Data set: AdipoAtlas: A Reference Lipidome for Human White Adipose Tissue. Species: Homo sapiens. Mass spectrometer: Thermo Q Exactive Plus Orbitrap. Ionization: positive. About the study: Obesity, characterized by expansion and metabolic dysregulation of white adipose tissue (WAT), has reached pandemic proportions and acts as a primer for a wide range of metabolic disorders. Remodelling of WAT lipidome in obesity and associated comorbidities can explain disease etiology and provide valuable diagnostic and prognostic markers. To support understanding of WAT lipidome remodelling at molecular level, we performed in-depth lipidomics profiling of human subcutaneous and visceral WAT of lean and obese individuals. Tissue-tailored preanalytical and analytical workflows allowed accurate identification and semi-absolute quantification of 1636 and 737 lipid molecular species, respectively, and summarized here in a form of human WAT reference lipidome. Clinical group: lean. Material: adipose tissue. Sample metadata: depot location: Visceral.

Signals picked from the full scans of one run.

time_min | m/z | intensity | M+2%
6.89 | 236.072 | 8.1e5 | -
6.89 | 184.074 | 6.1e5 | -
6.89 | 161.082 | 1.2e6 | -
6.92 | 157.975 | 3.1e6 | -
6.93 | 786.601 | 3.3e6 | -
6.93 | 756.553 | 3.1e6 | -
6.93 | 186.996 | 2.9e6 | -
6.93 | 782.568 | 2.9e6 | -
6.93 | 780.552 | 2.7e6 | -
6.93 | 268.999 | 2.4e6 | -
6.93 | 165.051 | 2.2e6 | -
6.93 | 151.098 | 2.0e6 | -
6.93 | 692.560 | 1.6e6 | 11
6.93 | 742.574 | 1.5e6 | -
6.93 | 678.508 | 1.4e6 | 11
6.93 | 518.820 | 1.3e6 | -
6.93 | 784.587 | 1.3e6 | -
6.93 | 788.618 | 1.3e6 | -
6.93 | 496.305 | 1.3e6 | -
6.93 | 746.607 | 1.3e6 | -
6.93 | 728.521 | 1.3e6 | -
6.93 | 297.092 | 1.2e6 | -
6.93 | 754.536 | 8.9e5 | -
6.93 | 775.595 | 8.6e5 | -
6.93 | 808.584 | 7.9e5 | -
6.93 | 774.565 | 6.6e5 | -
6.93 | 807.519 | 5.2e5 | -
6.93 | 351.002 | 5.0e5 | -
6.97 | 223.064 | 6.1e5 | -
7.00 | 200.997 | 2.9e6 | -
7.00 | 165.051 | 2.6e6 | -
7.00 | 186.996 | 2.5e6 | -
7.00 | 785.506 | 8.7e5 | -
7.00 | 211.013 | 7.9e5 | -
7.01 | 165.114 | 1.3e6 | -
7.02 | 151.098 | 2.1e6 | -
7.02 | 165.077 | 1.3e6 | -
7.02 | 179.093 | 1.0e6 | -
7.02 | 158.093 | 9.0e5 | -
7.02 | 152.082 | 8.2e5 | -
7.02 | 167.093 | 8.0e5 | -
7.02 | 154.098 | 6.8e5 | -
7.02 | 156.077 | 5.3e5 | -
7.05 | 151.098 | 1.6e6 | -
7.05 | 161.082 | 1.4e6 | -
7.05 | 175.098 | 7.6e5 | -
7.05 | 202.109 | 5.4e5 | -
7.08 | 157.975 | 3.2e6 | -
7.08 | 158.973 | 1.0e6 | -
7.08 | 175.986 | 8.4e5 | -
7.08 | 199.039 | 1.6e6 | -
7.08 | 159.970 | 1.2e6 | -
7.08 | 559.033 | 6.9e5 | -
7.08 | 176.023 | 5.0e5 | -
7.09 | 183.062 | 1.0e6 | 15
7.09 | 542.809 | 6.5e5 | -
7.09 | 474.292 | 5.1e5 | -
7.10 | 222.005 | 1.5e6 | -
7.10 | 829.533 | 8.5e5 | -
7.10 | 164.921 | 6.4e5 | -
7.10 | 545.287 | 5.1e5 | -
7.14 | 518.318 | 2.9e6 | -
7.14 | 158.013 | 2.8e6 | -
7.14 | 186.996 | 2.5e6 | -
7.14 | 180.979 | 2.2e6 | -
7.14 | 268.999 | 1.7e6 | -
7.14 | 199.999 | 1.6e6 | -
7.14 | 262.982 | 1.3e6 | -
7.14 | 542.809 | 7.3e5 | -
7.14 | 782.569 | 7.1e5 | -
7.14 | 158.154 | 6.2e5 | -
7.14 | 573.709 | 6.0e5 | -
7.14 | 184.145 | 5.9e5 | -
7.14 | 787.605 | 5.8e5 | -
7.14 | 553.339 | 5.6e5 | -
7.14 | 545.287 | 5.3e5 | -
7.14 | 520.796 | 5.1e5 | -
7.15 | 151.098 | 1.8e6 | -
7.15 | 829.533 | 7.7e5 | -
7.17 | 166.084 | 8.7e5 | -
7.18 | 161.082 | 1.2e6 | -
7.21 | 151.098 | 2.1e6 | -
7.21 | 179.129 | 5.5e5 | -
7.22 | 231.117 | 2.1e6 | -
7.23 | 852.048 | 5.6e5 | -
7.25 | 153.114 | 2.5e6 | -
7.25 | 268.999 | 2.3e6 | -
7.25 | 165.114 | 1.3e6 | -
7.25 | 284.973 | 8.3e5 | -
7.25 | 194.140 | 6.4e5 | -
7.25 | 474.292 | 4.8e5 | -
7.26 | 518.820 | 1.5e6 | -
7.26 | 222.005 | 1.5e6 | -
7.26 | 178.109 | 9.2e5 | -
7.26 | 807.519 | 7.1e5 | -
7.26 | 851.546 | 5.6e5 | -
7.26 | 545.287 | 5.0e5 | -
7.28 | 186.996 | 3.7e6 | -
7.28 | 165.051 | 2.7e6 | -
7.28 | 342.213 | 2.3e6 | -
7.28 | 335.111 | 2.1e6 | -
7.28 | 151.098 | 2.0e6 | -
7.28 | 262.982 | 1.1e6 | -
7.28 | 562.344 | 9.6e5 | -
7.28 | 167.129 | 8.9e5 | -
7.28 | 335.102 | 8.3e5 | -
7.28 | 357.093 | 7.8e5 | -
7.28 | 542.809 | 7.4e5 | -
7.28 | 202.970 | 7.0e5 | -
7.28 | 184.145 | 6.0e5 | -
7.28 | 520.796 | 5.7e5 | -
7.28 | 170.129 | 5.0e5 | -
7.28 | 155.129 | 4.9e5 | -
7.31 | 223.064 | 5.1e5 | 11
7.32 | 199.001 | 2.0e6 | -
7.32 | 165.077 | 1.4e6 | -
7.32 | 161.082 | 1.3e6 | -
7.32 | 179.093 | 1.1e6 | -
7.32 | 175.098 | 7.0e5 | -
7.32 | 167.093 | 6.1e5 | -
7.32 | 202.109 | 5.2e5 | -
7.34 | 341.119 | 2.9e6 | -
7.34 | 342.213 | 1.9e6 | -
7.34 | 335.111 | 1.5e6 | -
7.35 | 165.051 | 2.9e6 | 14
7.35 | 157.975 | 2.9e6 | -
7.35 | 518.318 | 2.3e6 | -
7.35 | 158.013 | 2.0e6 | -
7.35 | 320.140 | 1.5e6 | -
7.35 | 222.005 | 1.4e6 | -
7.35 | 199.039 | 1.3e6 | -
7.35 | 159.970 | 1.0e6 | -
7.35 | 760.587 | 9.1e5 | -
7.35 | 262.982 | 9.0e5 | -
7.35 | 758.570 | 8.3e5 | -
7.35 | 807.520 | 7.7e5 | -
7.35 | 183.062 | 7.6e5 | -
7.35 | 158.154 | 7.0e5 | -
7.35 | 542.809 | 6.3e5 | -
7.35 | 786.602 | 5.3e5 | -
7.38 | 158.973 | 9.2e5 | -
7.38 | 175.986 | 7.1e5 | -
7.39 | 200.997 | 2.7e6 | -
7.39 | 180.979 | 1.7e6 | -
7.39 | 186.996 | 1.7e6 | -
7.39 | 199.999 | 1.5e6 | -
7.39 | 199.039 | 1.2e6 | -
7.39 | 211.013 | 6.6e5 | -
7.39 | 573.709 | 5.3e5 | -
7.40 | 153.114 | 2.2e6 | -
7.40 | 851.546 | 5.7e5 | -
7.43 | 151.098 | 1.9e6 | -
7.43 | 165.114 | 1.2e6 | -
7.43 | 268.999 | 1.1e6 | -
7.43 | 167.093 | 7.4e5 | -
7.44 | 562.344 | 3.5e6 | -
7.44 | 815.701 | 1.8e6 | 11
7.44 | 186.996 | 1.4e6 | -
7.44 | 222.005 | 1.3e6 | -
7.44 | 758.570 | 1.1e6 | -
7.44 | 760.587 | 1.0e6 | -
7.44 | 851.546 | 6.5e5 | -
7.44 | 496.305 | 6.4e5 | -
7.44 | 807.520 | 5.6e5 | -
7.44 | 564.822 | 5.2e5 | -
7.44 | 222.055 | 4.8e5 | -
7.46 | 165.077 | 1.5e6 | -
7.46 | 179.093 | 1.0e6 | -
7.46 | 223.064 | 6.4e5 | -
7.46 | 156.077 | 5.7e5 | -
7.49 | 186.996 | 2.4e6 | -
7.49 | 268.999 | 1.8e6 | -
7.49 | 573.709 | 5.5e5 | -
7.50 | 518.318 | 6.5e5 | -
7.50 | 184.145 | 5.4e5 | -
7.51 | 815.701 | 3.2e6 | 13
7.51 | 650.440 | 6.9e5 | -
7.51 | 837.683 | 6.3e5 | -
7.51 | 787.670 | 5.2e5 | -
7.51 | 760.587 | 4.8e5 | -
7.54 | 151.098 | 1.9e6 | -
7.54 | 161.082 | 1.6e6 | -
7.54 | 165.077 | 1.4e6 | -
7.54 | 179.093 | 1.2e6 | -
7.54 | 152.082 | 1.1e6 | -
7.54 | 175.098 | 9.0e5 | -
7.54 | 167.093 | 8.1e5 | -
7.54 | 190.109 | 7.6e5 | -
7.54 | 177.114 | 7.3e5 | -
7.54 | 202.109 | 6.5e5 | -
7.54 | 176.093 | 5.5e5 | -
7.54 | 166.098 | 5.3e5 | -
7.58 | 165.051 | 2.8e6 | -
7.58 | 157.975 | 2.7e6 | -
7.58 | 186.996 | 2.4e6 | -
7.58 | 199.999 | 1.4e6 | -
7.58 | 180.979 | 1.3e6 | -
7.58 | 222.005 | 1.0e6 | -
7.58 | 183.062 | 8.0e5 | -
7.58 | 262.982 | 7.2e5 | -
